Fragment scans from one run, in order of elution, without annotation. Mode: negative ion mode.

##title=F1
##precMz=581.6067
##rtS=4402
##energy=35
563.650 298, 562.131 171, 535.245 117, 519.324 146, 512.121 339, 431.022 153, 423.126 113, 382.913 168, 381.078 543, 331.075 724
318.983 266, 281.049 999, 269.050 182, 169.020 488

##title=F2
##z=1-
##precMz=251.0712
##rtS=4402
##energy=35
223.135 930, 222.060 355, 209.207 352, 208.116 590, 207.063 999, 206.247 86, 195.163 161, 193.156 106, 179.108 100

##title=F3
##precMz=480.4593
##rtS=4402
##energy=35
463.326 196, 462.431 290, 461.489 204, 460.132 125, 437.243 999, 436.188 489, 434.342 356, 416.475 286, 401.158 119, 395.232 125
393.093 117, 331.060 664, 281.105 764, 169.083 347

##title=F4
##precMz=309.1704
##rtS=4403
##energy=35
291.256 65, 281.169 274, 265.192 176, 263.269 24, 251.072 802, 247.257 62, 237.185 68, 222.977 115, 219.222 999, 208.162 26
183.188 72, 179.141 415, 166.973 27, 165.096 62

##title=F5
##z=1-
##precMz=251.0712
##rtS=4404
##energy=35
224.209 218, 223.092 999, 222.108 416, 209.125 229, 208.165 685, 207.186 691, 206.194 91, 181.183 65, 180.157 73, 179.205 65
149.044 105

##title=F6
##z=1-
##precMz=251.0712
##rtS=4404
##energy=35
237.983 87, 237.162 102, 225.273 583, 224.166 999, 223.178 338, 211.136 65, 210.045 577, 209.091 710, 208.127 709, 206.986 171
206.251 64, 194.058 123, 180.009 86, 148.855 85

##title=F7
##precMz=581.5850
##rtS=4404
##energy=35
564.275 142, 563.453 234, 562.310 153, 544.602 200, 537.411 434, 535.066 246, 519.166 102, 506.786 111, 381.884 100, 381.093 523
331.126 557, 319.171 154, 280.843 999, 269.081 187

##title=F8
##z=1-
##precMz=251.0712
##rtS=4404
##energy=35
235.888 183, 223.112 315, 222.103 889, 209.059 303, 208.093 999, 207.127 685, 179.949 73, 179.115 95, 175.130 159

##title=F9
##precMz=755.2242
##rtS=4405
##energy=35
737.412 895, 736.760 801, 735.097 653, 726.437 719, 712.006 764, 711.224 741, 694.012 495, 659.258 522, 625.205 866, 605.516 676
595.701 778, 502.856 999, 369.668 544, 342.665 515

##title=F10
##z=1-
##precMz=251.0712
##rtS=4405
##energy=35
225.164 584, 224.170 999, 223.093 593, 222.194 67, 211.070 139, 210.058 347, 209.116 930, 207.976 810, 196.230 111, 195.189 110
181.042 113, 180.038 78, 179.036 73, 149.970 88

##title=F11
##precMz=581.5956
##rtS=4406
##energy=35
563.485 472, 561.678 136, 523.401 205, 521.100 118, 518.658 174, 501.266 188, 496.337 121, 485.741 154, 431.063 110, 381.164 545
330.910 999, 319.089 360, 281.057 612, 251.122 153

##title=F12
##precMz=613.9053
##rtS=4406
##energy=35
595.360 447, 580.361 177, 570.034 999, 569.386 281, 567.323 497, 552.860 165, 525.298 177, 479.138 351, 477.221 162, 453.214 164
445.243 163, 361.083 267, 353.259 209, 283.265 231

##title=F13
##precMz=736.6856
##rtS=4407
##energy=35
717.916 308, 692.162 989, 690.461 350, 674.977 480, 673.230 512, 668.560 544, 650.096 321, 648.201 627, 646.055 457, 624.109 440
485.478 619, 484.232 478, 342.984 999, 251.145 588

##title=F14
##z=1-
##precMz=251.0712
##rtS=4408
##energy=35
235.086 119, 225.055 679, 224.014 999, 223.081 505, 222.083 94, 210.081 430, 209.198 800, 208.109 628, 207.236 124, 194.898 100
181.230 235, 180.125 140, 170.042 89, 166.911 74

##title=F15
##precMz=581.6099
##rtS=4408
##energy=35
563.506 249, 562.879 106, 561.180 213, 559.191 118, 537.022 97, 535.327 127, 521.716 145, 430.949 290, 381.056 999, 331.007 241
319.067 193, 281.010 548, 269.032 152, 231.145 107

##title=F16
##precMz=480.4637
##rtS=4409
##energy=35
463.232 999, 460.971 170, 460.158 459, 452.890 171, 437.284 155, 436.139 331, 423.299 267, 418.653 146, 382.020 150, 374.962 211
334.938 140, 331.020 848, 281.093 664, 169.096 628

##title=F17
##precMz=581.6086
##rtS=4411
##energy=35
563.363 937, 560.958 260, 539.047 200, 537.031 166, 507.413 205, 496.225 320, 432.106 158, 430.903 285, 381.087 999, 331.088 666
281.106 519, 268.893 151, 218.817 154, 168.790 191

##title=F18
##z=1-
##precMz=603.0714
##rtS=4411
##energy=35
559.139 999

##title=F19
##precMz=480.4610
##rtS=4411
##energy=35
475.339 156, 462.333 283, 436.285 188, 434.155 77, 418.279 192, 378.279 169, 353.405 83, 349.051 74, 331.060 469, 282.238 92
281.011 999, 232.073 85, 219.052 85, 168.910 234

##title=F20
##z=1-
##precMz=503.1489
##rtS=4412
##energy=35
485.396 40, 457.171 49, 443.496 28, 440.144 31, 251.138 999

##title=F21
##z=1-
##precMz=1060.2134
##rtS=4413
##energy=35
809.170 999, 808.528 117

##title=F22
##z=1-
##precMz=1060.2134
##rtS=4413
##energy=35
810.154 772, 809.131 999

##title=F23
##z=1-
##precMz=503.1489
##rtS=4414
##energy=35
487.486 68, 486.673 74, 485.905 150, 473.545 73, 460.733 96, 459.528 164, 458.018 470, 436.159 101, 403.431 81, 390.702 76
354.835 132, 317.138 84, 252.150 641, 251.070 999

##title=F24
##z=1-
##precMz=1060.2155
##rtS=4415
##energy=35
809.129 999

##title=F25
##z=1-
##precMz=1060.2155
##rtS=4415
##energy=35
810.174 999, 809.120 820

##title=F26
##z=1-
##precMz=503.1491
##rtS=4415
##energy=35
487.011 109, 486.164 354, 477.685 149, 468.095 240, 460.279 566, 459.075 76, 458.205 220, 435.994 617, 356.232 108, 345.349 149
336.104 163, 252.193 999, 251.097 880, 217.186 84

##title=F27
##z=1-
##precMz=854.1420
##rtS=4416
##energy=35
810.234 21, 809.170 999, 603.104 712, 602.467 20, 559.177 320, 558.184 474

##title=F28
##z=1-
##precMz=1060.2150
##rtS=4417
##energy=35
809.172 999, 808.569 87

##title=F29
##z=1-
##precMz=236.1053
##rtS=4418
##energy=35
218.049 978, 208.132 41, 192.038 999

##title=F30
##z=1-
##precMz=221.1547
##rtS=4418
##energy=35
221.151 212, 206.162 250, 205.103 999, 164.008 196

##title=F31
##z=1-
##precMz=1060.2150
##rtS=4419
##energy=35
810.180 999, 809.125 312

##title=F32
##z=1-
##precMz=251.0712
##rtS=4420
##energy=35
251.068 999, 233.199 6, 224.249 17, 223.138 57, 222.167 78, 209.157 13, 208.142 59, 207.117 57, 181.063 7, 148.971 7

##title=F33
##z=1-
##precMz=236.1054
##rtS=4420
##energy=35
218.071 999, 207.157 39, 192.087 979

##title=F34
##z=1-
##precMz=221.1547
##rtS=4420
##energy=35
206.124 269, 205.077 999, 164.144 189

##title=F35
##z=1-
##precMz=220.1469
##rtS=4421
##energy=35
205.115 999

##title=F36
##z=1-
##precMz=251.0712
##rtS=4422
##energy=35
236.145 63, 223.047 999, 221.961 422, 209.054 179, 208.172 751, 207.222 475, 206.202 180, 165.111 108

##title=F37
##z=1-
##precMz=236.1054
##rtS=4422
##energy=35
218.088 978, 192.115 999

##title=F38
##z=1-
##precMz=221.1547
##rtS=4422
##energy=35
206.139 215, 205.131 999, 164.041 155

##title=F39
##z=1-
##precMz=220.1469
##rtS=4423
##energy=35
205.110 999

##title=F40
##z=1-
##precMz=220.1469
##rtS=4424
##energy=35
205.117 999

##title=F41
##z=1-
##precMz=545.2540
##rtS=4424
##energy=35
528.344 35, 527.736 90, 526.861 207, 524.908 40, 507.492 32, 501.294 58, 499.191 85, 488.179 36, 483.411 110, 481.066 999
454.798 48, 422.474 48, 411.078 31, 293.181 83

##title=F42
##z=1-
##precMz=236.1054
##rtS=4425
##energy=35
219.134 457, 218.005 151, 193.065 999, 192.194 145

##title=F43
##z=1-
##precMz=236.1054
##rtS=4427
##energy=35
219.118 500, 218.154 80, 193.070 999, 192.077 130

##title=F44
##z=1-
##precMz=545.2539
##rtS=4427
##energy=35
508.830 25, 501.467 37, 499.674 38, 498.763 34, 485.049 26, 481.033 999, 465.014 31, 414.385 24, 345.112 37, 339.359 39
293.241 95, 281.136 39, 275.261 31, 251.156 26

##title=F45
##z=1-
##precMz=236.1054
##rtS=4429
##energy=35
219.158 593, 218.052 207, 193.161 999, 192.062 324

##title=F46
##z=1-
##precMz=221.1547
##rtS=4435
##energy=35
221.157 704, 207.244 86, 206.114 873, 205.143 999, 165.108 119, 164.123 576

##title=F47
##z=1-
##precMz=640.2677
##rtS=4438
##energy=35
627.106 21, 583.013 43, 578.356 52, 420.049 999, 376.073 428, 348.150 441, 345.131 22, 330.087 817, 304.197 21, 292.221 55
272.943 21, 220.086 40

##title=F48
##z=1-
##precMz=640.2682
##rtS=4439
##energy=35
621.742 39, 583.435 36, 578.453 48, 420.073 999, 376.022 420, 348.147 518, 330.177 910, 304.231 32, 292.199 32, 220.204 40

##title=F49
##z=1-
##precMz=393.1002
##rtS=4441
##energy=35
349.139 711, 337.032 34, 336.173 940, 335.172 83, 321.101 42, 320.222 30, 172.979 999, 128.969 181

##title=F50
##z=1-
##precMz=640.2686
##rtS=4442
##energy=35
622.030 30, 583.286 24, 578.297 37, 420.167 999, 419.431 87, 376.005 412, 363.236 22, 348.157 503, 330.108 827, 319.848 22
304.029 37, 292.187 38, 291.254 22, 288.156 24

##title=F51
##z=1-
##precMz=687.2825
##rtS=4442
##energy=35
672.328 72, 669.407 179, 666.991 118, 664.032 154, 641.297 999, 640.290 109, 623.480 116, 540.511 81, 484.305 85, 442.445 80
435.325 101, 414.996 82, 411.052 114, 393.174 74

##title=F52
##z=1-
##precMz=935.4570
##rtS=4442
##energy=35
917.173 305, 849.887 698, 825.534 286, 787.073 552, 641.364 999, 640.161 725, 605.156 422, 585.283 358, 583.841 428, 559.640 399
460.979 250, 443.493 391, 428.142 316, 364.231 221

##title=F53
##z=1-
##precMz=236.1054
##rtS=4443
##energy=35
218.046 999, 217.082 23, 192.170 995

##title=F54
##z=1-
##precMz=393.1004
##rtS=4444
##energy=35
373.065 20, 349.189 963, 347.230 21, 336.028 999, 335.025 71, 321.141 66, 292.050 20, 243.135 59, 172.995 985, 128.989 140

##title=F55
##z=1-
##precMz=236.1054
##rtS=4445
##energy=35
218.145 890, 192.106 999

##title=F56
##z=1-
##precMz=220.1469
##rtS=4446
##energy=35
205.093 999

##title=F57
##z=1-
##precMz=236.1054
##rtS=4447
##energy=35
218.089 999, 192.102 967

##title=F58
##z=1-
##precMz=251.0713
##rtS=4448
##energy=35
251.069 999, 230.888 6, 222.980 81, 222.125 55, 209.145 16, 208.108 36, 206.951 59, 193.146 9, 179.203 15, 168.905 7

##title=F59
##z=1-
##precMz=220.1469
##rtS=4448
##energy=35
205.127 999

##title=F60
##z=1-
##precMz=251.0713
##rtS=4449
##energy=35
223.230 979, 222.053 675, 209.151 198, 208.045 619, 207.084 999, 195.181 77, 183.152 95, 179.073 162, 165.146 86, 149.058 75

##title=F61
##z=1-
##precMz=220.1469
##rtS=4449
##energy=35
205.114 999

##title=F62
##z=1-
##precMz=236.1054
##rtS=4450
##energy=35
219.170 615, 218.057 80, 193.215 999

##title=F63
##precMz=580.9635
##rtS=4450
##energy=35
563.657 263, 537.448 150, 535.138 160, 534.090 152, 430.879 105, 423.200 121, 381.053 902, 331.140 841, 319.027 175, 288.865 108
281.095 999, 269.284 178, 219.143 196, 169.022 185

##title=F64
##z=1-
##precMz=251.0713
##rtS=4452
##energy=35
224.190 241, 223.155 999, 222.088 437, 209.106 238, 208.100 877, 207.086 755, 195.961 64, 195.169 64, 181.139 61, 148.943 57

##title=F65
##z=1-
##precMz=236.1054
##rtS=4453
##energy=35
219.020 645, 218.075 136, 193.106 999

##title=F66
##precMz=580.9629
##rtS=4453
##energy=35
563.144 292, 561.070 157, 537.302 453, 535.217 279, 533.123 163, 494.108 250, 484.576 301, 457.395 223, 431.133 352, 381.168 759
331.154 999, 319.124 161, 281.049 767, 213.180 153

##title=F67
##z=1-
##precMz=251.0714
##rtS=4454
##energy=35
249.183 118, 236.275 116, 224.133 495, 223.106 999, 222.088 529, 208.980 437, 208.086 910, 207.141 990, 180.114 125

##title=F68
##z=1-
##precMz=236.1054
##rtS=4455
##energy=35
219.123 552, 218.115 239, 193.121 999, 192.158 349

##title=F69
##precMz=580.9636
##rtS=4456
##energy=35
563.317 204, 562.362 326, 544.501 354, 537.183 357, 534.170 286, 521.688 192, 518.974 290, 501.060 207, 381.048 928, 331.122 659
318.977 365, 281.065 999, 268.964 342, 168.860 192

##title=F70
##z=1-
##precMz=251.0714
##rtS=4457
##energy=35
251.068 999, 234.065 9, 224.117 53, 223.083 102, 222.262 54, 209.006 42, 208.104 75, 207.108 75, 206.136 9, 205.003 10
193.111 19, 183.148 19, 179.189 10, 168.817 7

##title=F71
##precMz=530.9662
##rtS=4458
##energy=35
516.215 365, 513.599 532, 512.709 461, 495.142 268, 494.307 600, 485.438 503, 484.222 586, 468.873 239, 434.185 524, 381.112 648
331.126 718, 281.141 999, 268.890 391, 218.997 571

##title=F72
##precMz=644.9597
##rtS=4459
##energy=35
635.609 30, 626.775 45, 609.468 36, 608.503 35, 601.231 23, 598.278 30, 585.689 23, 583.412 28, 581.061 999

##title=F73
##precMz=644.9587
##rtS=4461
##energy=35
627.521 29, 581.028 999, 527.831 22

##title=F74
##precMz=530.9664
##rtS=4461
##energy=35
512.598 258, 511.991 605, 497.328 311, 494.153 707, 473.153 277, 470.040 221, 468.124 282, 443.043 279, 381.047 239, 370.136 236
331.076 999, 281.171 988, 219.023 444, 168.922 223

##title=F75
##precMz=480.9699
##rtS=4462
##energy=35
464.293 180, 463.256 833, 436.835 259, 418.305 154, 413.214 106, 407.374 90, 393.029 183, 383.227 148, 355.402 105, 330.879 523
315.262 99, 281.001 999, 218.999 345, 169.147 213

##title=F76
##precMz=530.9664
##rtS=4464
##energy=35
501.125 271, 499.209 410, 494.037 304, 487.679 240, 484.308 170, 479.176 238, 471.114 203, 462.709 251, 434.150 310, 373.421 247
341.094 304, 331.037 466, 282.150 231, 281.016 999

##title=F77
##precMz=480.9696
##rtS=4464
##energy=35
463.383 171, 462.549 441, 453.521 118, 436.321 204, 435.508 128, 409.148 92, 353.210 118, 347.225 100, 330.976 999, 280.987 481
229.105 134, 218.980 118, 195.147 121, 168.964 134

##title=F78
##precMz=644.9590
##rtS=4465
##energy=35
598.593 46, 581.113 999

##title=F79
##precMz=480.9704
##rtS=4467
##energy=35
463.276 999, 462.367 593, 460.928 191, 437.148 779, 435.345 639, 421.299 254, 419.670 248, 335.158 215, 331.063 754, 321.305 170
281.124 849, 221.249 284, 219.006 397, 168.984 832

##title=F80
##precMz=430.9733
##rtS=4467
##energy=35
414.324 171, 412.222 444, 396.470 212, 395.041 442, 387.356 297, 386.464 570, 385.041 638, 373.313 180, 372.186 173, 369.150 199
365.228 267, 339.301 162, 281.082 999, 169.051 759

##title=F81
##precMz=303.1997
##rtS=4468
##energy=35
287.207 25, 285.317 999

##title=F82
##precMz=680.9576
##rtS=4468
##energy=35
663.423 301, 660.890 406, 636.224 999, 635.046 360, 613.055 241, 600.774 569, 584.462 198, 537.140 199, 481.068 346, 428.919 266
419.040 545, 404.294 253, 331.052 248, 219.032 212

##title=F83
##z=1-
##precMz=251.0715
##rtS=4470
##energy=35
235.959 151, 223.088 980, 222.072 471, 209.133 251, 208.119 416, 207.110 999, 206.261 87

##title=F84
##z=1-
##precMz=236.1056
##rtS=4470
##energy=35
218.101 999, 192.118 703

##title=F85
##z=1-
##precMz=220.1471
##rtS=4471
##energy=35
205.214 999

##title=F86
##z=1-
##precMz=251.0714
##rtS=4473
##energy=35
233.210 87, 223.144 690, 222.004 648, 209.106 245, 207.989 635, 207.260 999, 183.075 119, 174.023 70, 149.112 149

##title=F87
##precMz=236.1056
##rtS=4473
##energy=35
218.099 850, 192.133 999, 190.102 27, 164.205 25, 151.196 73

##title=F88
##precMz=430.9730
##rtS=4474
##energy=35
415.147 181, 413.408 567, 411.184 221, 402.465 784, 394.710 444, 392.400 218, 387.075 280, 386.291 182, 373.307 209, 365.300 203
358.085 164, 281.120 584, 246.235 155, 169.020 999

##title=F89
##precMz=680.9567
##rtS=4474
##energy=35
662.607 305, 661.125 405, 659.735 402, 653.062 318, 651.976 232, 636.649 244, 600.111 249, 591.302 291, 553.220 234, 531.263 221
431.259 999, 428.277 346, 381.263 368, 331.133 358

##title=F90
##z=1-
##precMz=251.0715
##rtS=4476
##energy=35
235.221 66, 232.189 61, 223.107 763, 222.083 652, 209.147 205, 208.084 590, 207.085 999, 206.137 94, 205.193 77, 194.087 62
183.153 112, 181.146 82, 180.026 96, 179.118 100

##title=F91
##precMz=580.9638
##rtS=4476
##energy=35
563.399 838, 545.501 222, 542.185 172, 534.584 268, 533.626 351, 519.753 226, 512.164 273, 494.257 165, 491.148 133, 411.470 135
381.160 959, 331.143 302, 318.923 484, 280.939 999

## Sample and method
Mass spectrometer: LTQ-FT (Thermo Fisher Scientific)
Sample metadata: blank or medium control
Study: LC-MS analysis of parsley
